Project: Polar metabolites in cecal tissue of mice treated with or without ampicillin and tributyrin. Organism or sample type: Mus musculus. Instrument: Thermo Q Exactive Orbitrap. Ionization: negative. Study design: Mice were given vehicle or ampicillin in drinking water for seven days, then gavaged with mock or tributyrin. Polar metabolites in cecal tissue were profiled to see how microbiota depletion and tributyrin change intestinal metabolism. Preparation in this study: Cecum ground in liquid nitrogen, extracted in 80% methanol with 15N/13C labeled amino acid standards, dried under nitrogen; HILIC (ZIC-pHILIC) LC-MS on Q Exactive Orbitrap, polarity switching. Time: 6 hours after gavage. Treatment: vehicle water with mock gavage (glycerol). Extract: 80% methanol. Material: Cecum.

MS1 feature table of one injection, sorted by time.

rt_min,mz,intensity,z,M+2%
6.95,145.087,3.6e4,-,-
6.95,133.041,3.6e4,-,-
6.95,139.051,3.6e4,-,-
6.95,225.089,3.4e4,-,-
6.95,164.083,3.4e4,-,-
6.95,146.055,3.4e4,-,-
6.96,501.323,6.1e4,-,-
6.96,676.350,5.3e4,1,9
6.96,553.285,5.2e4,1,-
6.98,72.993,1.6e5,-,-
6.98,170.082,4.6e4,-,-
7.02,151.007,1.0e5,-,-
7.02,178.054,4.5e4,-,-
7.02,79.957,3.6e4,-,-
7.08,122.036,1.5e5,-,-
7.08,67.030,8.1e4,-,-
7.08,123.020,6.6e4,-,-
7.08,119.025,3.8e4,-,-
7.08,200.094,3.5e4,-,-
7.11,68.014,3.1e5,-,-
7.11,66.010,2.1e5,-,-
7.11,69.009,1.4e5,-,-
7.11,61.009,1.3e5,-,-
7.11,93.010,1.2e5,-,-
7.11,98.025,1.2e5,-,-
7.11,90.010,1.2e5,-,-
7.11,107.038,5.3e4,-,-
7.11,108.040,4.5e4,-,-
7.11,135.031,3.5e4,-,-
7.12,499.307,1.5e5,1,-
7.12,524.244,5.7e4,1,-
7.14,146.046,7.7e4,-,-
7.14,278.080,5.3e4,-,-
7.15,465.106,6.4e4,-,-
7.15,448.041,3.4e4,1,-
7.18,102.056,3.0e5,-,-
7.18,176.039,8.5e4,-,-
7.18,229.144,4.6e4,-,-
7.18,79.957,3.7e4,-,-
7.18,167.058,3.6e4,-,-
7.18,466.103,2.8e5,1,-
7.18,529.285,5.5e4,-,-
7.18,581.280,3.5e4,-,-
7.18,674.334,3.4e4,1,-
7.21,72.993,2.2e5,-,-
7.21,121.030,1.6e5,-,-
7.21,61.008,1.4e5,-,-
7.21,136.991,1.3e5,-,-
7.21,177.023,6.3e4,-,-
7.21,156.067,4.4e4,-,-
7.21,713.353,1.0e5,1,11
7.21,692.333,3.8e4,-,-
7.24,114.936,1.4e5,-,-
7.24,192.034,1.0e5,-,-
7.24,143.035,7.0e4,-,-
7.24,304.063,6.9e4,-,-
7.24,144.067,6.1e4,-,-
7.24,101.061,5.6e4,-,-
7.24,130.939,4.2e4,-,-
7.24,280.236,3.8e4,-,-
7.24,366.015,3.6e4,-,-
7.24,124.007,3.4e4,-,-
7.25,674.378,4.3e4,1,-
7.27,128.942,1.1e5,-,-
7.27,329.085,7.1e4,-,-
7.27,334.077,6.8e4,-,-
7.28,543.242,1.5e5,1,5
7.28,504.222,1.5e5,1,4
7.28,808.270,1.2e5,1,8
7.28,637.161,8.3e4,1,7
7.28,555.169,8.0e4,1,-
7.28,497.237,7.0e4,1,-
7.28,764.334,5.3e4,1,10
7.30,302.066,1.9e5,-,-
7.30,144.103,1.2e5,-,-
7.30,170.997,9.8e4,-,-
7.30,60.931,4.5e4,-,-
7.31,477.178,1.1e5,-,-
7.31,646.347,3.6e4,1,-
7.33,135.044,3.2e5,1,-
7.33,206.997,4.3e4,-,-
7.34,458.263,8.1e4,1,-
7.34,571.143,4.9e4,-,-
7.36,181.995,5.6e4,-,-
7.36,288.071,5.2e4,-,-
7.36,79.957,4.6e4,-,-
7.37,471.243,2.4e5,1,3
7.37,461.147,2.3e5,1,4
7.39,93.009,4.8e4,-,-
7.39,118.059,3.5e4,-,-
7.40,469.101,3.5e5,1,6
7.43,468.105,9.6e4,-,-
7.46,61.008,1.3e5,-,-
7.46,114.936,1.2e5,-,-
7.46,93.046,9.8e4,-,-
7.46,146.036,4.6e4,-,-
7.46,213.089,4.4e4,-,-
7.46,150.031,3.7e4,-,-
7.46,135.031,3.6e4,-,-
7.46,117.020,3.6e4,-,-
